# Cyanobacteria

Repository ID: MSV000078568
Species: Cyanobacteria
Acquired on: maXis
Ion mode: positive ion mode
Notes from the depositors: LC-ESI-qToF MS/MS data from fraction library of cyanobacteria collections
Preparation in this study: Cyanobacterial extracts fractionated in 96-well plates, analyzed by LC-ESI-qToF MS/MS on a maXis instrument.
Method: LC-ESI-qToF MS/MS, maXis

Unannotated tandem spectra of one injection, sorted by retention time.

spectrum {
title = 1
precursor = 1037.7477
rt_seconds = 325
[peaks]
- 109.098=3
- 187.148=3
- 257.223=3
- 276.237=4
- 313.075=5
- 341.102=3
- 411.142=3
- 431.162=3
- 477.233=4
- 492.255=3
- 501.226=19
- 502.228=4
- 503.227=4
- 519.238=100
- 520.242=24
- 521.244=9
- 522.249=3
- 541.219=4
}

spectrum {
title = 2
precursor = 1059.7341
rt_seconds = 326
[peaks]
- 541.224=100
- 542.224=31
- 543.224=11
- 544.225=5
}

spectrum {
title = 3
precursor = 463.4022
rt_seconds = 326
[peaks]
- 134.102=20
- 149.016=18
- 172.002=17
- 187.008=24
- 187.037=100
- 188.039=16
- 189.161=19
- 254.207=16
- 273.210=17
- 291.225=19
- 311.123=17
- 368.994=27
- 404.212=18
- 421.238=16
- 422.275=17
- 423.259=18
- 424.261=40
- 461.180=17
}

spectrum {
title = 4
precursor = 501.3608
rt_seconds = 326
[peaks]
- 109.099=13
- 155.033=8
- 175.147=9
- 187.035=24
- 189.157=8
- 229.071=17
- 275.234=8
- 365.250=8
- 383.259=11
- 394.277=8
- 412.240=8
- 423.244=12
- 457.257=14
- 463.279=100
- 464.284=21
- 467.273=8
- 485.290=14
- 498.285=9
}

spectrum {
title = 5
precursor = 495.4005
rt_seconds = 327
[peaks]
- 200.112=28
- 217.046=26
- 226.952=55
- 271.247=34
- 328.075=33
- 362.396=35
- 363.127=30
- 388.231=30
- 403.192=26
- 408.256=26
- 413.222=26
- 417.257=27
- 421.237=29
- 446.189=31
- 451.276=100
- 452.278=41
- 473.300=26
- 493.285=56
}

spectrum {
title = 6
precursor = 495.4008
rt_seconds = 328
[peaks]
- 217.040=15
- 273.216=20
- 288.922=12
- 293.109=12
- 395.220=37
- 396.218=12
- 413.234=18
- 417.259=17
- 439.242=14
- 449.228=12
- 451.279=100
- 452.284=67
- 453.270=20
- 464.246=15
- 470.253=12
- 488.775=14
- 493.113=12
- 493.297=23
}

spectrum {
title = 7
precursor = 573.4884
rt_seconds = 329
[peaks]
- 153.051=10
- 205.011=10
- 221.041=10
- 228.175=11
- 257.227=12
- 379.188=14
- 433.280=10
- 451.279=30
- 463.229=11
- 463.726=10
- 488.242=19
- 495.270=100
- 496.279=22
- 509.280=15
- 518.214=12
- 527.340=14
- 538.321=12
- 571.318=13
}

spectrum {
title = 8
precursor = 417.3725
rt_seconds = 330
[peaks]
- 135.115=5
- 145.101=5
- 175.146=5
- 177.129=6
- 187.147=5
- 199.146=5
- 214.162=5
- 231.176=5
- 255.207=7
- 273.221=65
- 274.224=10
- 287.160=5
- 363.232=5
- 381.243=21
- 382.245=7
- 399.252=100
- 400.255=24
- 401.259=5
}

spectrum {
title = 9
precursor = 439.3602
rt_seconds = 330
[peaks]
- 134.076=52
- 159.117=56
- 165.018=70
- 167.031=100
- 195.067=52
- 217.201=49
- 257.231=83
- 261.151=50
- 269.225=52
- 271.195=48
- 273.224=82
- 275.237=79
- 276.251=50
- 277.161=52
- 285.187=88
- 293.198=56
- 423.262=96
- 437.232=92
}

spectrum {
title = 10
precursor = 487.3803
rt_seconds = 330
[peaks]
- 172.862=5
- 178.171=5
- 185.036=5
- 213.020=100
- 214.023=9
- 215.015=5
- 269.118=5
- 273.220=6
- 309.147=5
- 363.203=5
- 426.029=5
- 447.245=15
- 449.228=29
- 450.235=9
- 469.241=5
- 470.258=7
- 484.318=7
- 485.296=5
}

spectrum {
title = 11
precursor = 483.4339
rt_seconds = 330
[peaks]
- 153.076=10
- 176.121=10
- 185.023=8
- 185.044=8
- 189.164=9
- 213.022=100
- 257.230=9
- 267.078=10
- 273.223=13
- 275.228=10
- 281.117=8
- 318.257=8
- 419.137=9
- 423.254=9
- 439.247=35
- 440.245=52
- 441.246=10
- 481.259=14
}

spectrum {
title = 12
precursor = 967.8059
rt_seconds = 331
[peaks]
- 155.111=8
- 193.126=7
- 196.191=9
- 209.114=7
- 371.126=7
- 413.249=7
- 449.235=9
- 451.280=31
- 452.285=15
- 453.283=8
- 465.270=7
- 483.305=33
- 484.316=16
- 486.349=7
- 495.270=100
- 496.273=23
- 497.279=7
- 542.232=7
}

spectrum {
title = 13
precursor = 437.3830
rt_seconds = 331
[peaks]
- 167.041=54
- 177.057=54
- 197.089=56
- 203.124=56
- 204.960=57
- 229.075=88
- 243.097=59
- 263.145=61
- 293.205=64
- 302.168=51
- 309.125=49
- 377.242=100
- 377.281=49
- 396.702=52
- 412.859=59
- 417.261=54
- 419.255=53
- 434.297=68
}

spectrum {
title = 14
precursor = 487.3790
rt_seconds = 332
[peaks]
- 155.091=4
- 173.016=4
- 173.134=4
- 187.147=4
- 199.066=4
- 213.021=100
- 214.023=27
- 215.020=6
- 257.223=5
- 273.220=5
- 276.239=4
- 311.126=4
- 437.752=4
- 439.245=5
- 449.227=19
- 469.254=6
- 484.305=8
- 485.309=5
}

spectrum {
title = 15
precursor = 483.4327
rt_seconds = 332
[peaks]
- 187.150=7
- 210.041=7
- 213.021=100
- 218.088=7
- 229.195=7
- 241.054=12
- 273.220=7
- 274.020=7
- 355.137=11
- 424.247=8
- 425.283=7
- 435.249=8
- 439.244=41
- 439.302=8
- 440.250=22
- 441.248=7
- 465.302=7
- 481.258=17
}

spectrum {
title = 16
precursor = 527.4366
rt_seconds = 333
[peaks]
- 137.128=31
- 147.024=29
- 149.060=31
- 175.085=30
- 191.032=29
- 333.253=31
- 421.250=29
- 423.245=50
- 440.258=29
- 465.295=34
- 472.837=29
- 483.304=38
- 484.320=32
- 499.211=32
- 508.276=61
- 509.284=39
- 523.375=29
- 525.316=100
}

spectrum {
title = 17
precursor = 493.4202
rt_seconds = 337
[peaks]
- 143.110=52
- 173.134=53
- 176.153=50
- 181.086=52
- 219.060=62
- 251.142=53
- 288.929=58
- 289.920=47
- 372.208=49
- 411.256=54
- 455.290=88
- 456.277=100
- 461.304=47
- 472.331=49
- 473.285=79
- 474.353=51
- 491.224=68
- 491.283=46
}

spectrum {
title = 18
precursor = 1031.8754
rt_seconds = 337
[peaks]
- 135.002=7
- 158.966=8
- 353.067=7
- 448.855=7
- 451.058=7
- 453.266=8
- 479.149=9
- 499.314=8
- 523.062=7
- 523.267=7
- 525.226=9
- 525.297=8
- 527.297=100
- 528.301=41
- 529.304=11
- 549.225=11
- 722.063=7
- 870.247=8
}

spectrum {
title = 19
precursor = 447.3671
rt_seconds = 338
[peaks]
- 164.097=15
- 173.019=100
- 174.023=30
- 175.048=13
- 203.180=15
- 227.139=13
- 287.155=17
- 295.215=19
- 297.223=18
- 303.352=13
- 345.292=13
- 359.138=16
- 367.246=19
- 378.964=13
- 389.079=13
- 407.218=25
- 417.192=14
- 417.367=13
}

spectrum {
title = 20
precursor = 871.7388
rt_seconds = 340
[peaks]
- 173.018=18
- 174.022=4
- 297.217=10
- 298.224=4
- 316.233=6
- 365.129=4
- 367.417=4
- 402.230=4
- 410.949=4
- 442.268=3
- 447.251=100
- 448.253=44
- 449.257=14
- 451.226=3
- 465.256=8
- 465.317=3
- 634.343=4
- 706.180=3
}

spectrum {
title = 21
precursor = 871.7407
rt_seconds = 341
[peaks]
- 173.020=14
- 173.129=2
- 174.021=3
- 175.033=4
- 447.251=100
- 448.253=31
- 449.258=5
- 451.205=2
- 455.230=2
- 463.272=4
- 465.254=6
- 515.245=2
- 651.222=2
- 851.483=2
- 856.530=2
}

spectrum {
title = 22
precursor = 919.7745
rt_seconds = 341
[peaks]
- 173.022=16
- 247.210=12
- 395.216=28
- 413.227=14
- 414.230=14
- 421.230=14
- 432.907=11
- 447.251=100
- 448.255=39
- 449.251=20
- 464.248=14
- 479.278=11
- 495.270=71
- 496.277=30
- 497.284=41
- 497.324=20
- 790.114=13
- 830.697=11
}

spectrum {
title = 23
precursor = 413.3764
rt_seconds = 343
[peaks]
- 96.085=31
- 109.101=38
- 119.084=27
- 135.113=45
- 137.098=32
- 139.040=88
- 145.101=34
- 147.115=28
- 167.067=39
- 172.123=40
- 178.139=32
- 179.105=31
- 180.115=30
- 189.158=44
- 195.124=32
- 257.226=30
- 275.236=100
- 367.097=32
}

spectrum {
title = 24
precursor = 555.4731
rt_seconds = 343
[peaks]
- 175.143=27
- 183.008=29
- 189.049=33
- 242.109=27
- 265.040=27
- 279.119=27
- 314.226=28
- 329.136=27
- 418.876=30
- 427.271=27
- 495.265=65
- 497.283=49
- 511.274=47
- 511.327=100
- 512.272=54
- 512.344=38
- 514.311=33
- 528.322=28
}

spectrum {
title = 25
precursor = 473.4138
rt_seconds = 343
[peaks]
- 109.098=18
- 113.019=19
- 133.099=16
- 135.113=16
- 147.113=17
- 186.141=15
- 253.104=18
- 257.224=18
- 271.203=21
- 273.219=22
- 407.260=32
- 409.272=19
- 423.250=25
- 435.248=100
- 441.259=21
- 453.254=29
- 455.284=16
- 471.273=25
}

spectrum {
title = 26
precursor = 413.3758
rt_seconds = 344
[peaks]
- 121.100=31
- 135.120=45
- 136.118=30
- 139.037=100
- 149.131=34
- 175.148=31
- 187.142=56
- 192.153=46
- 195.103=31
- 196.107=32
- 246.166=31
- 253.189=31
- 257.224=68
- 275.236=69
- 276.241=34
- 284.143=31
- 300.900=32
- 343.851=34
}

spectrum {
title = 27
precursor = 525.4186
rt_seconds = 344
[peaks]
- 155.069=8
- 173.016=9
- 221.018=8
- 222.114=8
- 230.949=10
- 251.052=8
- 313.211=8
- 347.659=10
- 447.250=14
- 480.286=9
- 481.292=100
- 481.992=11
- 482.215=9
- 482.295=66
- 483.307=25
- 509.302=9
- 510.302=13
- 523.305=9
}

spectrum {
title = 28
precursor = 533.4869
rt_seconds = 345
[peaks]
- 103.096=7
- 145.011=7
- 147.006=10
- 189.161=7
- 213.170=7
- 219.069=11
- 275.236=7
- 388.243=7
- 488.304=8
- 493.294=12
- 494.297=7
- 495.271=100
- 496.277=24
- 497.311=8
- 513.279=10
- 514.282=7
- 515.336=7
- 516.338=12
}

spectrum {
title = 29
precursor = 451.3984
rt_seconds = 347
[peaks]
- 139.111=75
- 145.100=96
- 148.034=82
- 180.065=79
- 183.060=79
- 186.133=77
- 205.122=75
- 215.104=89
- 230.034=95
- 255.217=79
- 359.237=82
- 360.097=89
- 397.186=79
- 408.014=100
- 411.312=93
- 431.394=89
- 448.258=82
- 449.292=84
}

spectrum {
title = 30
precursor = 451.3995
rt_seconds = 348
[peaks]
- 149.053=64
- 174.023=59
- 192.010=56
- 246.947=77
- 258.130=72
- 269.229=63
- 282.035=58
- 322.187=67
- 328.169=87
- 357.101=60
- 391.146=73
- 393.246=69
- 408.254=65
- 409.857=62
- 429.299=60
- 433.794=58
- 448.302=97
- 449.203=100
}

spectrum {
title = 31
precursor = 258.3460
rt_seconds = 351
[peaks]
- 139.141=28
- 193.939=46
- 217.254=32
- 256.297=100
}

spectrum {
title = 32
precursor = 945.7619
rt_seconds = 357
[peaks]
- 159.121=14
- 169.049=20
- 175.075=12
- 203.073=11
- 273.221=35
- 309.059=13
- 441.262=100
- 442.266=46
- 443.275=13
- 443.326=13
- 455.278=15
- 479.306=12
- 487.248=17
- 495.270=12
- 505.261=70
- 506.266=19
- 507.267=19
- 523.268=26
}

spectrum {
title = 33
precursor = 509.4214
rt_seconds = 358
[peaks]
- 462.292=3
- 465.298=100
- 466.300=21
- 467.301=3
}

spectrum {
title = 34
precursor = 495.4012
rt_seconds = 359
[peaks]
- 115.072=58
- 133.028=100
- 149.060=56
- 203.180=59
- 217.105=64
- 226.947=58
- 255.055=59
- 272.914=67
- 297.226=60
- 314.219=58
- 315.225=59
- 383.221=58
- 431.778=62
- 436.188=59
- 467.758=65
- 471.259=62
- 474.317=58
- 479.284=64
}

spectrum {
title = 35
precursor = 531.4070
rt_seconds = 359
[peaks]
- 165.054=96
- 187.150=51
- 197.064=50
- 239.087=66
- 257.219=81
- 275.251=50
- 307.215=52
- 411.254=56
- 449.250=61
- 462.289=91
- 463.807=67
- 464.790=100
- 469.305=57
- 487.284=54
- 493.300=50
- 495.270=85
- 499.767=51
- 519.998=52
}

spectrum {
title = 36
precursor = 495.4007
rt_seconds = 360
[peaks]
- 133.099=42
- 147.077=43
- 161.131=60
- 185.127=42
- 187.074=53
- 201.070=46
- 202.126=46
- 220.061=45
- 221.043=54
- 255.175=54
- 303.162=44
- 317.188=100
- 320.660=52
- 431.269=61
- 458.278=56
- 467.293=44
- 474.764=52
- 493.260=45
}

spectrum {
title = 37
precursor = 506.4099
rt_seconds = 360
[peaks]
- 462.287=4
- 462.786=2
- 465.297=100
- 466.299=19
}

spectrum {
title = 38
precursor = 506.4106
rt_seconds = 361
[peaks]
- 461.290=3
- 462.293=3
- 465.297=100
- 466.298=22
}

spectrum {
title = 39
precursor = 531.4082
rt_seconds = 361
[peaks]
- 113.056=29
- 167.074=32
- 207.025=21
- 270.202=21
- 295.132=26
- 297.232=21
- 381.279=21
- 383.279=21
- 411.259=29
- 453.231=24
- 462.286=62
- 464.282=44
- 466.781=23
- 467.269=24
- 486.318=21
- 487.307=31
- 517.293=25
- 529.315=100
}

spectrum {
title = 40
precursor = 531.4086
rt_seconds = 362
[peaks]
- 162.061=15
- 163.066=18
- 169.049=28
- 197.076=21
- 213.071=16
- 326.156=18
- 363.119=15
- 422.251=18
- 449.267=23
- 462.280=23
- 462.791=20
- 463.793=23
- 464.283=19
- 465.287=22
- 492.727=17
- 498.304=16
- 513.327=38
- 529.312=100
}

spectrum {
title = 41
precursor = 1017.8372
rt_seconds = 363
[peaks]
- 257.181=9
- 289.130=12
- 395.284=11
- 419.205=10
- 451.308=11
- 479.244=11
- 483.303=14
- 509.280=11
- 510.292=12
- 513.281=10
- 523.263=14
- 529.312=37
- 531.270=100
- 532.266=16
- 546.350=11
- 571.311=13
- 657.195=13
- 724.180=11
}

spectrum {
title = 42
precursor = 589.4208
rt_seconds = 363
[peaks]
- 231.214=6
- 248.033=6
- 274.995=7
- 352.054=5
- 428.723=6
- 465.295=35
- 466.301=8
- 467.299=7
- 475.176=9
- 477.212=5
- 509.287=100
- 510.287=66
- 511.293=12
- 512.284=8
- 516.210=11
- 517.080=6
- 517.215=5
- 587.356=22
}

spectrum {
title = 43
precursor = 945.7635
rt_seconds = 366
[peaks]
- 153.056=12
- 169.048=25
- 257.226=28
- 258.229=10
- 275.237=20
- 315.162=8
- 317.181=8
- 425.266=19
- 439.280=8
- 441.265=10
- 443.278=100
- 444.280=35
- 445.278=16
- 485.955=8
- 503.242=9
- 505.259=9
- 563.228=8
- 943.987=8
}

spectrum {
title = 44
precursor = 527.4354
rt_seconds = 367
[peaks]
- 111.046=30
- 183.065=28
- 199.134=28
- 213.014=29
- 255.182=29
- 337.216=49
- 346.354=29
- 401.267=57
- 411.251=34
- 422.722=31
- 430.146=30
- 449.257=34
- 467.288=31
- 472.755=34
- 510.253=31
- 524.323=33
- 525.225=100
- 525.290=49
}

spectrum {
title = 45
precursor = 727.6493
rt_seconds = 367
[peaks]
- 194.936=64
- 197.120=82
- 199.097=73
- 203.141=67
- 217.114=68
- 226.945=86
- 257.093=73
- 261.975=68
- 283.240=100
- 311.186=70
- 329.172=67
- 362.188=68
- 528.304=68
- 563.185=74
- 635.807=88
- 667.382=80
- 684.219=67
- 725.408=68
}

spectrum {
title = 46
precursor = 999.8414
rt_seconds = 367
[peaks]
- 221.045=7
- 222.046=6
- 251.004=7
- 288.919=6
- 297.212=6
- 393.242=9
- 405.978=6
- 422.235=6
- 428.798=6
- 482.303=9
- 495.267=100
- 496.267=33
- 497.278=9
- 498.263=8
- 509.283=6
- 513.263=7
- 525.321=16
- 641.414=6
}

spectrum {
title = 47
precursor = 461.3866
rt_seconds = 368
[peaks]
- 127.036=42
- 187.037=100
- 187.153=36
- 188.036=36
- 205.972=48
- 213.165=43
- 227.205=37
- 256.203=37
- 256.965=46
- 267.163=42
- 284.000=39
- 288.089=37
- 337.114=36
- 379.195=44
- 384.063=37
- 384.199=41
- 418.221=48
- 423.253=38
}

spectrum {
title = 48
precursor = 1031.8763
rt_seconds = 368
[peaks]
- 158.963=7
- 263.969=7
- 275.131=7
- 307.016=7
- 392.209=8
- 447.274=9
- 465.301=7
- 497.284=9
- 525.233=9
- 525.318=62
- 525.390=8
- 526.318=41
- 527.295=100
- 528.300=15
- 543.325=7
- 638.680=7
- 990.820=7
- 1028.646=10
}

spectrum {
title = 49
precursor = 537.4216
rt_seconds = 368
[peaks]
- 137.056=8
- 151.120=10
- 187.031=11
- 219.006=25
- 220.009=8
- 221.007=13
- 344.032=8
- 439.277=9
- 461.261=10
- 463.241=13
- 474.894=8
- 491.766=8
- 495.256=100
- 496.256=27
- 497.258=13
- 498.249=9
- 503.257=11
- 513.257=10
}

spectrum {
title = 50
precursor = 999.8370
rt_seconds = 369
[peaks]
- 111.061=9
- 179.110=8
- 219.006=12
- 236.910=8
- 258.226=8
- 269.960=8
- 485.310=9
- 493.250=11
- 495.262=100
- 496.267=29
- 498.260=13
- 501.251=8
- 525.328=16
- 546.272=9
- 557.350=12
- 591.293=8
- 629.221=10
- 995.272=8
}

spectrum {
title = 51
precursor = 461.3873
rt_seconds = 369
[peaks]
- 187.034=100
- 187.063=34
- 201.129=34
- 216.182=35
- 239.090=35
- 247.210=33
- 258.217=32
- 269.193=35
- 278.215=38
- 299.173=43
- 321.709=32
- 330.874=31
- 386.289=34
- 395.154=33
- 407.186=36
- 433.251=33
- 443.323=36
- 458.248=46
}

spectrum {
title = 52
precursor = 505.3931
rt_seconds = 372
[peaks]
- 109.101=39
- 147.115=27
- 173.133=33
- 229.016=38
- 231.031=36
- 257.052=50
- 257.227=29
- 271.057=33
- 315.122=26
- 429.261=26
- 430.272=32
- 457.254=29
- 461.270=30
- 462.270=100
- 487.249=55
- 488.251=47
- 489.251=52
- 503.242=31
}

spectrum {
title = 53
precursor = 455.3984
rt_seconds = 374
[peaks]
- 135.118=19
- 151.112=18
- 159.118=38
- 161.128=18
- 163.148=19
- 177.123=21
- 183.066=29
- 187.143=17
- 191.142=19
- 199.148=30
- 209.081=29
- 273.221=100
- 274.225=46
- 329.170=14
- 409.275=20
- 413.268=28
- 426.752=14
- 437.270=17
}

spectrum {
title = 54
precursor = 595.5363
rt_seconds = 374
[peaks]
- 165.049=76
- 194.008=88
- 200.104=95
- 219.067=79
- 270.988=78
- 274.105=69
- 289.103=69
- 320.881=72
- 360.893=97
- 364.957=84
- 371.095=71
- 542.246=79
- 548.245=69
- 551.310=76
- 555.288=100
- 556.227=69
- 557.227=74
- 572.154=71
}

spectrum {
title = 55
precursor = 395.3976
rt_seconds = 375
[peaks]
- 109.100=11
- 123.114=10
- 137.058=58
- 138.062=16
- 149.131=15
- 151.074=10
- 163.074=100
- 164.077=15
- 175.075=13
- 177.092=23
- 189.088=22
- 203.104=19
- 203.178=14
- 204.112=11
- 231.137=28
- 243.135=26
- 257.227=11
- 271.163=10
}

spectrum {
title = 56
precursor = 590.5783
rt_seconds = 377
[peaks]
- 121.059=56
- 149.091=62
- 204.942=66
- 241.193=56
- 274.161=55
- 291.231=91
- 437.240=61
- 470.274=63
- 509.286=80
- 511.291=57
- 513.283=56
- 516.293=56
- 525.238=68
- 526.278=55
- 531.263=82
- 551.174=55
- 571.759=55
- 573.394=100
}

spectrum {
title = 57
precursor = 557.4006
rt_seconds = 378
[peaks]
- 120.938=35
- 121.960=36
- 145.037=39
- 223.052=44
- 226.962=47
- 246.022=34
- 250.995=100
- 252.007=44
- 262.152=40
- 269.111=37
- 269.137=37
- 326.182=34
- 420.919=45
- 430.311=39
- 491.219=35
- 513.318=36
- 516.230=35
- 551.254=39
}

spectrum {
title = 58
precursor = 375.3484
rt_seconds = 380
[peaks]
- 203.052=100
- 300.338=76
- 301.148=76
- 311.126=82
- 322.100=77
- 372.219=81
- 372.334=56
- 373.273=63
}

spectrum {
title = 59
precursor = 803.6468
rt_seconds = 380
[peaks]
- 151.073=6
- 298.183=7
- 301.141=100
- 302.081=6
- 302.144=17
- 307.180=6
- 333.202=6
- 371.168=6
- 376.241=6
- 410.871=6
- 525.290=12
- 531.284=6
- 567.765=7
- 629.250=7
- 655.127=7
- 679.842=6
- 722.227=7
- 765.447=7
}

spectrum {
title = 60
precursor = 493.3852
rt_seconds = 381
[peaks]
- 187.160=76
- 223.097=85
- 240.158=78
- 258.994=65
- 259.039=72
- 262.129=81
- 288.932=78
- 330.161=78
- 341.247=99
- 400.253=62
- 409.018=71
- 443.708=75
- 461.230=69
- 471.085=85
- 471.262=94
- 479.771=66
- 490.297=81
- 491.258=100
}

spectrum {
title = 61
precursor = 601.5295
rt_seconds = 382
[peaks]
- 137.025=60
- 167.064=59
- 177.092=93
- 262.081=51
- 274.217=56
- 362.881=56
- 453.261=54
- 470.317=52
- 483.304=52
- 493.255=59
- 499.298=58
- 515.342=100
- 521.197=56
- 525.280=75
- 527.327=94
- 555.333=71
- 557.241=52
- 594.238=52
}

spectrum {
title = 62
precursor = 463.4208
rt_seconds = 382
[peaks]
- 123.115=74
- 127.038=94
- 156.077=88
- 185.125=82
- 188.068=66
- 194.131=86
- 194.935=68
- 199.099=92
- 222.975=78
- 244.299=60
- 261.081=78
- 273.052=65
- 296.135=100
- 329.190=80
- 337.157=74
- 357.188=72
- 394.201=65
- 415.280=72
}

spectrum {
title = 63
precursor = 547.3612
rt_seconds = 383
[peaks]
- 109.030=71
- 115.960=52
- 173.132=52
- 193.070=59
- 197.055=57
- 201.092=69
- 202.166=63
- 215.180=60
- 294.883=53
- 325.098=62
- 463.785=52
- 465.260=61
- 481.735=70
- 505.245=93
- 529.368=100
- 530.369=54
- 531.345=59
- 539.170=62
}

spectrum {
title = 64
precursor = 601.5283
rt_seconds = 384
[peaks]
- 129.049=77
- 137.025=44
- 189.170=43
- 205.046=45
- 424.257=84
- 483.191=39
- 497.329=47
- 498.294=73
- 499.281=66
- 515.343=79
- 527.338=100
- 528.338=81
- 537.315=71
- 542.229=39
- 555.333=43
- 556.324=75
- 577.261=48
- 583.371=57
}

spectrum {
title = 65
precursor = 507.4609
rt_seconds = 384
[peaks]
- 135.117=26
- 145.102=42
- 173.140=26
- 189.096=34
- 191.067=27
- 199.098=27
- 215.089=31
- 230.106=28
- 259.116=31
- 273.151=29
- 331.186=39
- 370.157=30
- 421.221=100
- 461.282=35
- 475.324=26
- 477.243=30
- 504.308=28
- 505.259=52
}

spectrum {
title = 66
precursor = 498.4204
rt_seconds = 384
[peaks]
- 108.953=44
- 133.097=48
- 134.097=45
- 165.095=44
- 179.034=44
- 213.903=62
- 221.042=77
- 273.217=43
- 359.207=64
- 388.267=44
- 442.286=55
- 453.258=55
- 467.281=49
- 471.238=57
- 485.231=47
- 485.345=62
- 495.266=100
- 496.477=47
}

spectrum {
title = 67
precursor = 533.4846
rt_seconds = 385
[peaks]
- 189.060=7
- 209.143=7
- 213.025=7
- 213.084=7
- 231.014=21
- 235.107=7
- 263.084=7
- 303.176=7
- 487.247=7
- 488.262=12
- 493.255=100
- 494.260=39
- 495.252=10
- 497.289=38
- 511.270=7
- 512.724=7
- 513.328=8
- 530.312=7
}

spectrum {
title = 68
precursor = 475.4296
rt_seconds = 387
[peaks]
- 147.117=40
- 187.146=29
- 191.146=23
- 257.226=81
- 258.233=28
- 273.224=22
- 275.236=100
- 276.243=22
- 365.246=32
- 379.265=22
- 383.257=22
- 393.243=44
- 411.250=52
- 412.257=30
- 439.285=54
- 440.289=23
- 457.294=57
- 458.295=41
}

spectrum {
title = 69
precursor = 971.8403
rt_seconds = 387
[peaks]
- 217.161=3
- 221.039=3
- 288.914=3
- 329.002=4
- 421.238=3
- 425.260=4
- 437.199=4
- 470.901=4
- 494.298=5
- 497.288=100
- 498.290=41
- 499.298=16
- 515.298=5
- 516.304=3
- 529.233=3
- 912.362=3
- 958.511=4
- 969.504=4
}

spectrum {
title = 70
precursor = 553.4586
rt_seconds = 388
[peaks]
- 235.052=21
- 424.979=24
- 427.271=33
- 458.223=21
- 464.347=22
- 472.227=23
- 483.270=23
- 485.367=31
- 491.250=22
- 497.293=41
- 509.238=21
- 509.292=34
- 509.322=35
- 510.329=28
- 511.299=34
- 511.330=20
- 551.354=100
- 551.844=30
}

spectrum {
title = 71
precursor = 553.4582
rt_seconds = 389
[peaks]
- 109.061=9
- 236.975=9
- 237.036=10
- 241.128=11
- 259.094=10
- 418.860=9
- 424.736=8
- 437.178=10
- 445.177=9
- 469.119=11
- 476.791=9
- 479.305=10
- 509.286=44
- 509.322=44
- 509.377=9
- 511.329=12
- 511.733=9
- 551.357=100
}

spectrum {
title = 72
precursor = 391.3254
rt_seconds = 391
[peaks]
- 107.088=22
- 121.099=30
- 137.058=70
- 175.074=100
- 179.176=31
- 189.089=31
- 191.107=34
- 203.107=45
- 203.182=49
- 217.124=31
- 219.207=24
- 229.120=60
- 243.139=36
- 245.226=38
- 259.242=36
- 285.180=30
- 308.678=22
- 326.154=22
}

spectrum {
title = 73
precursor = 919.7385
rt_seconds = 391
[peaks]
- 179.155=52
- 273.222=69
- 288.917=42
- 375.251=58
- 376.250=55
- 419.188=46
- 447.264=45
- 450.259=43
- 463.246=41
- 464.914=50
- 525.308=45
- 789.994=50
- 801.143=43
- 835.763=42
- 851.524=65
- 901.487=100
- 902.478=52
- 906.499=65
}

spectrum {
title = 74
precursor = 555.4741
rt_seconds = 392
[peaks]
- 290.093=26
- 331.277=31
- 342.835=27
- 375.186=26
- 450.201=30
- 465.319=27
- 466.263=26
- 495.265=28
- 509.287=49
- 510.299=35
- 510.317=30
- 512.220=41
- 512.262=34
- 514.267=38
- 527.230=29
- 530.242=40
- 552.357=59
- 553.319=100
}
